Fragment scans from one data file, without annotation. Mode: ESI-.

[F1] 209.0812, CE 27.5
strong (>30%): 161.0236 179.0342 194.0577
medium (5-30%): 105.0335 121.0285 151.0391 176.0471 180.0377 191.0710 209.0817

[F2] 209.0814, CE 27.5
strong (>30%): 121.0284 161.0235 179.0342 194.0578
medium (5-30%): 151.0392 176.0470 191.0706 209.0811
weak (<5%): 105.0335 122.0318

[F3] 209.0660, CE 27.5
strong (>30%): 85.0282 129.0183 209.0659
medium (5-30%): 57.0332 59.0125 71.0125 84.0203 87.0074 111.0076 159.0289

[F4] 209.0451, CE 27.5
strong (>30%): 121.0284
medium (5-30%): 161.0236 179.0341 194.0578 209.0450
weak (<5%): 122.0317

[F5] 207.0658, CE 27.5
strong (>30%): 177.0185 192.0421
medium (5-30%): 121.0285 123.0441 149.0234 178.0218 193.0453 207.0659
weak (<5%): 93.0333

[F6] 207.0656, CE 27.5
strong (>30%): 177.0184 192.0420
medium (5-30%): 123.0441 149.0233 178.0219 193.0458 207.0658
weak (<5%): 121.0283

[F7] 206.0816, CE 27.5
strong (>30%): 58.0285 147.0442 164.0708 206.0816
medium (5-30%): 70.0284 72.0077 91.0543 165.0740 177.0186 192.0422

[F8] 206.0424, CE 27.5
strong (>30%): 71.0125 72.9918 87.0074 115.0025 130.9975 133.0132 145.0133 206.0425
medium (5-30%): 58.0285 59.0125

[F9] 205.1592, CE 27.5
strong (>30%): 205.1592
weak (<5%): 189.1279

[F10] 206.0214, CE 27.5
strong (>30%): 163.0028 190.9978
medium (5-30%): 96.9589 192.0020

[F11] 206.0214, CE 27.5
strong (>30%): 163.0027 190.9978
medium (5-30%): 192.0017

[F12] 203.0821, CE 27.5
strong (>30%): 74.0235 116.0495 203.0821
medium (5-30%): 72.0078 117.0529 142.0653 159.0919
weak (<5%): 186.0554

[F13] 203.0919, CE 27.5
strong (>30%): 87.0075
medium (5-30%): 113.0961 115.0754 141.0912 203.0917

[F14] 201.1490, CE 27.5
strong (>30%): 59.0125 201.1490
medium (5-30%): 155.1433
weak (<5%): 141.9355 164.8357 183.1377

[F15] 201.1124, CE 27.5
strong (>30%): 139.1118 183.1018 201.1125
medium (5-30%): 57.0332 59.0125
weak (<5%): 111.0804 140.1151

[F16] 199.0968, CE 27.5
strong (>30%): 155.1067
medium (5-30%): 137.0961 156.1102 199.0965

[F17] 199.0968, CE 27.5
strong (>30%): 155.1067
medium (5-30%): 137.0960 156.1101 162.8381 164.8350 199.0967

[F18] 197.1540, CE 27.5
strong (>30%): 162.8382 165.1275
medium (5-30%): 83.0489 97.0646 111.0805 116.9274 123.0079 160.8413 166.9974 182.0213

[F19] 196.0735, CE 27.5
strong (>30%): 181.0498
medium (5-30%): 95.0126 97.0282 123.0441 151.0392 153.0548 182.0535 196.0743

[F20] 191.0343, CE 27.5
strong (>30%): 121.0284
medium (5-30%): 111.0076 147.0441 191.0343
weak (<5%): 122.0317 163.0028

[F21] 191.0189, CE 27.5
strong (>30%): 87.0075 111.0076
medium (5-30%): 57.0332 85.0282 129.0184 191.0189

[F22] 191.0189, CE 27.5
strong (>30%): 85.0282 87.0075 111.0076
medium (5-30%): 57.0332 129.0183 191.0192

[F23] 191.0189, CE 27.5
strong (>30%): 85.0282 87.0075 111.0076
medium (5-30%): 57.0331 93.0333 101.0596 129.0182 191.0195
weak (<5%): 59.0125 112.0109

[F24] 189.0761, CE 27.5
strong (>30%): 99.0803 127.0754 129.0546 189.0760
medium (5-30%): 145.0860 171.0653
weak (<5%): 71.0490

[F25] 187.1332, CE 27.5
strong (>30%): 59.0125
medium (5-30%): 125.0962 141.8671 159.8778 187.1331
weak (<5%): 142.8928

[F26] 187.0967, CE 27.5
strong (>30%): 125.0961 187.0967
medium (5-30%): 97.0646 123.0804 126.0994

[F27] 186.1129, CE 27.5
strong (>30%): 144.1021
medium (5-30%): 186.1128
weak (<5%): 145.1057

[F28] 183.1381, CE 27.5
strong (>30%): 183.1382
medium (5-30%): 95.0126 123.0076 153.0057 156.0558 157.0507
weak (<5%): 65.0131 111.0076 139.1121 168.0053

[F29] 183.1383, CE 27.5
strong (>30%): 183.1383
weak (<5%): 59.0123 65.0132 111.0077 124.0154 139.0029 140.0105 156.0558 157.0509 168.0060

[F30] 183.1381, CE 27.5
strong (>30%): 183.1382
weak (<5%): 57.0331 69.5214

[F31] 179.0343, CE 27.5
strong (>30%): 135.0443
medium (5-30%): 71.0126 85.0283 87.0076 99.0076 134.0365 136.0475 161.0448 179.0344
weak (<5%): 59.0125

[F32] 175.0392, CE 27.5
strong (>30%): 119.0491 147.0441 175.0390
medium (5-30%): 65.0132 117.0334 134.0348 148.0491
weak (<5%): 59.0126 106.0397

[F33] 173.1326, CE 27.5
strong (>30%): 93.0333 173.1326
medium (5-30%): 65.0132 67.0176 119.0239 146.0347 157.1013 171.1167
weak (<5%): 59.0124 111.0437

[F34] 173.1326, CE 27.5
strong (>30%): 173.1326
medium (5-30%): 67.0175 93.0332 157.1017 171.1173
weak (<5%): 65.0131 73.0280 111.0440 111.0804 146.0350

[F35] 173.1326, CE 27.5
strong (>30%): 93.0334 173.1326
medium (5-30%): 65.0132 65.9973 67.0175 111.0439 119.0241 146.0348 157.1012 171.1170

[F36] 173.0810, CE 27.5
strong (>30%): 93.0333 111.0804 173.0813
medium (5-30%): 57.0332 65.0131 67.0176 83.0489 119.0240 129.0909 146.0350

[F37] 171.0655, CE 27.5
strong (>30%): 127.0754
medium (5-30%): 59.0125 65.0131 109.0647 128.0787 171.0667
weak (<5%): 130.0864 144.0557

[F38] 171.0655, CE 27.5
strong (>30%): 127.0754
medium (5-30%): 65.0131 128.0786 144.0443 171.0660

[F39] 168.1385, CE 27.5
strong (>30%): 58.0285
medium (5-30%): 125.0234 168.1384

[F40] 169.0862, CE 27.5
strong (>30%): 71.0489 125.0962
medium (5-30%): 55.0176 69.0333 83.0490 123.0804 125.0235 125.9949 126.0995 169.0862

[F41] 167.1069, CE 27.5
strong (>30%): 152.0107 167.1070
medium (5-30%): 108.0205 123.0441
weak (<5%): 82.0285 82.0397 85.0396 123.0079 125.0234 140.0251

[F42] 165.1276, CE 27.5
strong (>30%): 121.0284
medium (5-30%): 59.0125 77.0384 83.0489 97.0648 111.0804 122.0321 135.0440 150.0313 165.1278

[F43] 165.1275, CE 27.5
strong (>30%): 111.0804 121.0283 165.1275
medium (5-30%): 57.0332 77.0382 82.0398 93.0334 135.0438 137.0234 150.0311

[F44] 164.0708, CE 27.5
strong (>30%): 72.0077 147.0441 164.0707
medium (5-30%): 148.0476

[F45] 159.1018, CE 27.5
strong (>30%): 59.0125
medium (5-30%): 159.1019

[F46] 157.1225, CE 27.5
strong (>30%): 157.1225
medium (5-30%): 59.0125
weak (<5%): 71.0124 75.0074 84.9919 96.9589 99.0077 113.0959 115.0024 127.0026

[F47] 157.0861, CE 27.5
strong (>30%): 59.0125 130.0400
medium (5-30%): 65.0132 89.0133 91.0288 115.0291 116.0243 127.0027 131.0352 157.0860

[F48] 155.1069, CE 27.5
strong (>30%): 155.1068
weak (<5%): 59.0124 65.0132 84.0442 85.0281 93.0334 96.0080 111.0441 113.0347 129.0448

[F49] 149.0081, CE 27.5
strong (>30%): 72.9918 87.0075 89.0232 149.0080
medium (5-30%): 59.0126 71.0125 73.0282 103.0027 105.0183 121.0283

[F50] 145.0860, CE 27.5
strong (>30%): 99.0803 145.0860
medium (5-30%): 83.0489 100.0835 118.0399

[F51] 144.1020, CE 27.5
strong (>30%): 144.1020
weak (<5%): 71.0613 71.0645 98.0961 138.8675

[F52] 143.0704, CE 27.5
strong (>30%): 65.4504 71.2892 81.1492 81.7313 106.5249 108.4975 126.8307 132.3989 143.0701

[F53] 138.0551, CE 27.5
strong (>30%): 123.0315 138.0550
medium (5-30%): 67.0175 68.0129 108.0205 111.0076
weak (<5%): 66.0084 94.0367 97.0394 124.0349

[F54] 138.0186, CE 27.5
strong (>30%): 108.0204 138.0186
weak (<5%): 109.0237 111.0075

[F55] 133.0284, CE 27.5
strong (>30%): 65.0131 95.0489 123.0440 133.0283
medium (5-30%): 71.0125 72.9917 91.0288 106.0399 107.0241 115.0024

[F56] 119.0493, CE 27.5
strong (>30%): 119.0491
medium (5-30%): 65.0132 65.9972 92.0131
weak (<5%): 68.0129 77.0131 91.0290 92.0245 93.0082 93.0332

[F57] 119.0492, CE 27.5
strong (>30%): 119.0490
medium (5-30%): 50.0022 65.0132 65.9972 91.0288 92.0129 93.0082
weak (<5%): 77.0131 92.0242 93.0334

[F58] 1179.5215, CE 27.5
strong (>30%): 133.0285 177.0184 1047.5164
medium (5-30%): 105.0334 134.0366 137.0233 178.0262 179.0340 211.1333 1003.5272

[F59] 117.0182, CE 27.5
strong (>30%): 73.0282
medium (5-30%): 99.0076 117.0181

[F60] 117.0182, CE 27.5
strong (>30%): 73.0282
medium (5-30%): 99.0075 117.0182

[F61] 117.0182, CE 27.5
strong (>30%): 73.0281
medium (5-30%): 99.0075 117.0182

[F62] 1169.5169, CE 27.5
strong (>30%): 1169.5168
medium (5-30%): 125.0233 151.0027 227.0342 255.0294 277.2170 325.0351 353.0299 989.4542 1007.4639

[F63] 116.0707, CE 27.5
strong (>30%): 73.0282 116.0706
medium (5-30%): 99.0076 99.9247
weak (<5%): 71.0125

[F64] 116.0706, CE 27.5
strong (>30%): 73.0281 116.0705
medium (5-30%): 99.0075

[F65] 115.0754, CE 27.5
strong (>30%): 73.0394 74.0234 89.0132 115.0753
medium (5-30%): 59.0124 65.0132 71.0488

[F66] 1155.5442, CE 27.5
strong (>30%): 80.9638 577.2682
medium (5-30%): 79.9560 94.9796 164.9854 225.0068 578.2711
weak (<5%): 148.9903

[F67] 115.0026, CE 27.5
strong (>30%): 71.0125
medium (5-30%): 115.0024

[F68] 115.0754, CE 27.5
strong (>30%): 65.0132 73.0394 89.0133 115.0753
medium (5-30%): 59.0125 64.0179 71.0125 71.0489 74.0234 97.9302

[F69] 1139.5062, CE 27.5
strong (>30%): 1139.5062
medium (5-30%): 107.0126 125.0233 151.0027 255.0296 325.0354 353.0298 989.4529 1006.4564 1007.4644

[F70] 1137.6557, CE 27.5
strong (>30%): 809.4327
medium (5-30%): 101.0232 113.0233 810.4350
weak (<5%): 85.0282 99.0075

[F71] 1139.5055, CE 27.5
strong (>30%): 1139.5062
medium (5-30%): 125.0232 151.0027 227.0346 255.0296 325.0352 353.0295 989.4543 1006.4560 1007.4644

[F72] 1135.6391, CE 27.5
strong (>30%): 152.9948 245.0427 481.2568
medium (5-30%): 78.9577 171.0054 253.2168 482.2603

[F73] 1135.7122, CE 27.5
strong (>30%): 677.4963
medium (5-30%): 83.0489 101.0232 225.1602 451.3286 678.4995
weak (<5%): 96.9588

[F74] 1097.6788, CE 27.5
strong (>30%): 279.2328 504.3096
medium (5-30%): 78.9578 280.2362 505.3131

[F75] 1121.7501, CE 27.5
strong (>30%): 633.4003
medium (5-30%): 85.0282 113.0233 634.4040

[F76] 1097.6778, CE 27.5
strong (>30%): 279.2326 504.3094
medium (5-30%): 78.9577 224.0687 505.3124
weak (<5%): 280.2360

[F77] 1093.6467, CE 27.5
strong (>30%): 277.2170 502.2938
medium (5-30%): 78.9578 503.2953
weak (<5%): 278.2205 576.3312

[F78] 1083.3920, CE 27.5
strong (>30%): 151.0391 175.0392 193.0498 223.0606 253.0714 313.0927 387.2023 429.2130
medium (5-30%): 101.0232 165.0548

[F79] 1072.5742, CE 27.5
strong (>30%): 78.9577 152.9948 279.2327 595.2885
medium (5-30%): 96.9684 223.0006 241.0114 315.0486 596.2934
weak (<5%): 476.2783

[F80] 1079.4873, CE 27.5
strong (>30%): 809.4333
medium (5-30%): 99.0076 269.0458 629.3699 810.4373
weak (<5%): 101.0233 113.0234

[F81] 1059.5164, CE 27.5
strong (>30%): 93.0334 135.0442 191.0554 1059.5176
medium (5-30%): 87.0075 133.0285 173.0447 179.0342 351.0729 867.4531

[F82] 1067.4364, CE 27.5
strong (>30%): 96.9588
medium (5-30%): 79.9560

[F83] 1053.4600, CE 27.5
strong (>30%): 96.9589
medium (5-30%): 79.9561

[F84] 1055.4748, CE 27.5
strong (>30%): 96.9589
medium (5-30%): 79.9561

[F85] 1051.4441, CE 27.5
strong (>30%): 96.9589
medium (5-30%): 79.9561

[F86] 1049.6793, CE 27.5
strong (>30%): 255.2328 480.3094
medium (5-30%): 78.9578 224.0689 256.2362 481.3127 555.2836
weak (<5%): 554.3465

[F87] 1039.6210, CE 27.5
strong (>30%): 277.2171
weak (<5%): 278.2208

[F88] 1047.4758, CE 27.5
strong (>30%): 119.0491 145.0285 785.3548
medium (5-30%): 117.0334 399.2033 502.2343 545.2402 665.2974 786.3578

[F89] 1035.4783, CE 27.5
strong (>30%): 975.4561
medium (5-30%): 72.9918 85.0283 99.0077 113.0234 154.9953 197.0058 829.3975 953.4750 976.4586

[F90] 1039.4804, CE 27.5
strong (>30%): 96.9589
medium (5-30%): 79.9561

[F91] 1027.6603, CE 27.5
strong (>30%): 267.0912 697.4203
medium (5-30%): 265.0756 311.0811 461.2219 698.4238

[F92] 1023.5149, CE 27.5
strong (>30%): 963.4927
medium (5-30%): 71.0126 72.9918 85.0282 99.0076 113.0234 197.0061 817.4353 941.5116 964.4949

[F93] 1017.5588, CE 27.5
strong (>30%): 96.9589

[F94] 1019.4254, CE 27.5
strong (>30%): 983.4487
medium (5-30%): 71.0125 85.0282 87.0074 99.0075 101.0231 113.0233 984.4526
weak (<5%): 89.0231

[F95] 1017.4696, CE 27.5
strong (>30%): 133.0285 177.0185
medium (5-30%): 105.0334 134.0366 137.0234 178.0262 179.0341 211.1332 841.4735 885.4642

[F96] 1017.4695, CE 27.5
strong (>30%): 133.0284 177.0184
medium (5-30%): 105.0333 134.0365 137.0234 178.0262 179.0341 277.2171 841.4741 885.4641

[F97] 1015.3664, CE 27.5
strong (>30%): 243.1234 405.1764
medium (5-30%): 139.1119 181.1226 183.1019 199.1333 225.1126

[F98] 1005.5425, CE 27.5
strong (>30%): 299.1650 329.1755
medium (5-30%): 255.1752 277.2171 300.1684 330.1789 397.1346
weak (<5%): 415.1455

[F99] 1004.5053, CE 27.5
strong (>30%): 941.5110
medium (5-30%): 71.0125 85.0283 99.0075 101.0231 113.0233 942.5132
weak (<5%): 75.0075 89.0232 143.0338

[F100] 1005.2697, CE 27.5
strong (>30%): 96.9589

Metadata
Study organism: Taraxacum mongolicum
Acquired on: Q Exactive
Dataset: Reference metabolome of Taraxacum mongolicum, several tissues, redundant spectra removed
